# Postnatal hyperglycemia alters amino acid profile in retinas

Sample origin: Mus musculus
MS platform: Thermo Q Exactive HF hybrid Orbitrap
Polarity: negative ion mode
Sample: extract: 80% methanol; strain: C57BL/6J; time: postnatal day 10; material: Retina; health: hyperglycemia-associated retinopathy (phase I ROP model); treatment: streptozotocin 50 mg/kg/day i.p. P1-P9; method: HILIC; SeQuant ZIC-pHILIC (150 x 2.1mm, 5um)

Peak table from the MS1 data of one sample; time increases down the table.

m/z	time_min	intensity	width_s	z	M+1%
415.8452	13.04	1.7e4	15	-	-
238.9765	13.06	1.3e5	13	-	-
100.0391	13.06	1.7e4	22	-	-
106.0399	13.09	1.7e5	7	-	-
435.1188	13.09	1.4e5	14	-	-
266.9675	13.09	1.2e5	17	-	-
274.0251	13.09	1.0e5	11	-	-
107.0351	13.09	4.6e4	30	-	-
237.9802	13.09	3.6e4	13	-	-
159.0096	13.09	2.1e4	9	-	-
364.9443	13.09	2.1e4	19	-	-
905.0553	13.09	2.1e4	11	-	-
89.0080	13.09	2.0e4	36	-	-
133.4358	13.09	2.0e4	12	-	-
91.0051	13.09	1.9e4	71	-	-
132.5924	13.09	1.8e4	14	-	-
510.8592	13.11	7.1e4	25	-	-
72.9919	13.11	6.0e4	15	-	-
349.0217	13.11	3.0e4	18	-	-
272.9472	13.11	3.0e4	19	-	-
221.9463	13.11	2.9e4	15	-	-
154.9952	13.11	2.8e4	12	-	-
303.0121	13.11	2.8e4	7	-	-
279.3430	13.11	1.7e4	19	-	-
133.8861	13.11	1.7e4	29	-	-
267.0356	13.13	3.9e4	12	-	-
434.8641	13.13	3.7e4	31	-	-
350.9498	13.13	2.0e4	10	-	-
572.7912	13.13	1.8e4	11	-	-
290.9814	13.13	1.7e4	8	-	-
532.8413	13.15	3.9e4	24	-	-
252.9727	13.15	3.9e4	14	-	-
266.9579	13.15	3.7e4	11	-	-
98.9656	13.15	3.5e4	12	-	-
174.9850	13.15	3.2e4	112	-	-
308.9920	13.15	2.8e4	11	-	-
632.7822	13.15	2.4e4	18	-	-
127.8962	13.15	1.9e4	17	-	-
96.9857	13.17	1.5e5	9	-	-
165.0183	13.17	6.2e4	17	-	-
506.9925	13.17	2.8e4	23	-	-
255.0748	13.17	2.4e4	17	-	-
238.9099	13.17	2.3e4	20	-	-
543.0304	13.20	3.4e4	14	-	-
308.9683	13.20	3.1e4	21	-	-
356.8614	13.20	2.2e4	39	-	-
387.0100	13.23	9.3e4	16	-	-
387.1175	13.23	5.6e4	16	1	15
454.8385	13.23	3.6e4	25	-	-
134.0461	13.23	2.8e4	202	-	-
194.8991	13.23	1.9e4	12	-	-
197.8942	13.25	4.5e4	9	-	-
178.8834	13.25	3.9e4	9	-	-
98.9655	13.25	3.4e4	6	-	-
662.9895	13.25	1.7e4	10	-	-
106.0399	13.27	1.0e5	6	-	-
484.9868	13.27	1.8e4	13	-	-
417.0204	13.29	6.8e4	17	1	10
274.8719	13.29	2.7e4	9	-	-
316.9540	13.29	1.6e4	15	-	-
194.9364	13.32	1.6e5	32	-	-
535.0375	13.32	1.2e5	15	1	14
203.0665	13.32	4.1e4	17	-	-
194.9958	13.32	3.7e4	10	-	-
503.1620	13.35	3.6e4	21	1	25
135.9440	13.35	1.8e4	22	-	-
91.0363	13.35	1.7e4	47	-	-
98.9656	13.37	3.1e4	51	-	-
352.8900	13.39	8.8e4	28	-	-
282.5217	13.39	5.4e4	17	-	-
394.8463	13.39	3.1e4	28	-	-
274.1406	13.39	2.8e4	22	-	-
257.9839	13.39	2.2e4	17	-	-
500.9722	13.41	8.1e4	13	1	11
414.0190	13.41	7.2e4	13	-	-
663.0257	13.41	6.2e4	12	1	16
272.9236	13.41	6.0e4	27	-	-
94.9627	13.41	2.4e4	55	-	-
482.1021	13.41	2.3e4	21	-	-
125.0233	13.41	2.3e4	17	-	-
782.9849	13.41	2.1e4	20	-	-
280.0130	13.41	2.1e4	18	-	-
199.0063	13.41	1.8e4	30	-	-
184.0007	13.41	1.7e4	11	-	-
256.9171	13.41	1.7e4	28	-	-
161.0445	13.44	1.3e5	15	1	7
304.9819	13.44	1.1e5	16	1	8
266.0879	13.44	1.0e5	15	1	8
304.9913	13.44	9.6e4	18	-	-
96.9851	13.44	5.6e4	11	-	-
179.0116	13.44	5.1e4	12	-	-
135.0000	13.44	5.1e4	13	-	-
93.0178	13.44	4.7e4	53	-	-
396.9917	13.44	4.5e4	17	-	-
364.0650	13.44	3.6e4	14	-	-
98.9547	13.44	3.6e4	29	-	-
255.9125	13.44	3.6e4	24	-	-
564.8065	13.44	3.2e4	10	-	-
179.0976	13.44	2.9e4	13	-	-
256.9098	13.44	2.4e4	25	-	-
226.9956	13.44	2.2e4	13	-	-
206.9597	13.44	2.1e4	14	-	-
565.2850	13.44	2.1e4	13	-	-
426.9138	13.44	2.0e4	20	-	-
201.0372	13.46	1.1e5	15	1	7
394.0673	13.46	7.8e4	11	-	-
685.0074	13.46	4.9e4	14	1	20
346.9475	13.46	4.8e4	18	-	-
321.0632	13.46	3.4e4	20	-	-
328.9370	13.46	3.2e4	14	-	-
423.0223	13.46	2.9e4	11	-	-
372.0517	13.46	2.7e4	8	-	-
706.9897	13.46	2.1e4	11	-	-
175.9456	13.46	1.9e4	35	-	-
364.9582	13.46	1.9e4	20	-	-
367.0198	13.46	1.8e4	14	-	-
299.0147	13.49	1.6e5	20	1	7
152.9853	13.49	1.6e5	15	-	-
314.0186	13.49	1.6e5	15	1	12
587.0302	13.49	5.4e4	14	-	-
279.5662	13.49	5.2e4	14	-	-
415.0366	13.49	4.4e4	12	-	-
235.0131	13.49	4.2e4	15	-	-
285.0186	13.49	3.6e4	14	-	-
565.2939	13.49	2.9e4	14	-	-
369.9765	13.49	2.6e4	15	-	-
320.0750	13.49	2.3e4	12	-	-
312.9772	13.49	2.2e4	16	-	-
222.8651	13.49	1.8e4	17	-	-
263.0382	13.51	7.2e4	14	-	-
319.0369	13.51	6.9e4	14	-	-
359.1193	13.51	6.7e4	11	1	15
96.9506	13.51	6.1e4	13	-	-
390.9549	13.51	3.6e4	14	-	-
367.1051	13.51	2.9e4	11	-	-
234.9131	13.51	2.6e4	25	-	-
320.9966	13.51	2.4e4	18	-	-
241.0300	13.51	1.7e4	15	-	-
270.9859	13.51	1.6e4	31	-	-
236.9022	13.53	8.9e4	28	-	-
271.9997	13.53	7.2e4	14	-	-
314.8799	13.53	6.6e4	32	-	-
179.0127	13.53	3.9e4	7	-	-
135.0576	13.53	3.6e4	15	-	-
181.0133	13.53	3.6e4	15	-	-
418.9736	13.53	2.3e4	18	-	-
132.9859	13.53	2.0e4	8	-	-
332.8905	13.53	1.9e4	25	-	-
276.0067	13.53	1.7e4	9	-	-
397.0795	13.53	1.7e4	14	-	-
174.0161	13.53	1.6e4	35	-	-
317.0987	13.55	5.7e4	12	1	15
404.0139	13.55	5.7e4	12	1	15
355.0103	13.55	5.1e4	18	-	-
415.0757	13.55	4.5e4	9	1	19
279.0369	13.55	2.2e4	15	-	-
94.9630	13.55	2.1e4	8	-	-
252.9239	13.58	6.9e4	28	-	-
182.9960	13.58	6.4e4	15	-	-
174.9366	13.58	1.9e4	26	-	-
481.0503	13.60	1.1e5	15	1	20
558.0050	13.60	2.8e4	15	-	-
440.0280	13.60	2.2e4	15	-	-
404.0532	13.60	1.7e4	39	-	-
293.9689	13.62	3.9e4	14	-	-
170.9959	13.62	3.6e4	37	-	-
579.9871	13.62	3.0e4	15	-	-
254.0336	13.62	1.8e4	12	-	-
519.9947	13.62	1.8e4	12	-	-
725.1101	13.62	1.6e4	11	-	-
384.0327	13.64	6.6e4	15	1	13
363.0478	13.64	4.0e4	14	-	-
200.9855	13.64	1.9e4	41	-	-
282.9625	13.64	1.6e4	14	-	-
482.0097	13.67	5.1e4	16	1	11
536.0690	13.67	3.3e4	14	1	19
330.9016	13.67	1.6e4	12	-	-
289.1152	13.69	1.3e5	13	1	11
262.9628	13.69	2.1e4	11	-	-
387.0926	13.69	2.1e4	13	-	-
500.0832	13.71	9.8e4	10	1	16
105.0182	13.71	2.4e4	37	-	-
309.5063	13.74	1.9e4	13	-	-
175.0351	13.74	1.7e4	13	-	-
742.0694	13.76	3.2e4	13	1	26
254.9908	13.76	2.5e4	14	-	-
443.0164	13.78	7.3e4	18	-	-
461.0272	13.81	1.3e5	20	1	16
479.0378	13.81	2.1e4	16	-	-
93.0178	13.83	4.3e4	7	-	-
511.1055	13.83	3.7e4	16	-	-
318.0939	13.83	3.3e4	14	-	-
151.0386	13.83	2.8e4	15	-	-
403.0080	13.83	2.7e4	11	-	-
490.0800	13.83	1.6e4	18	-	-
423.0423	13.86	5.8e4	17	1	11
563.1137	13.86	5.2e4	16	1	26
325.0652	13.88	1.2e5	15	1	12
128.0342	13.88	8.7e4	24	1	6
137.0395	13.88	4.0e4	13	-	-
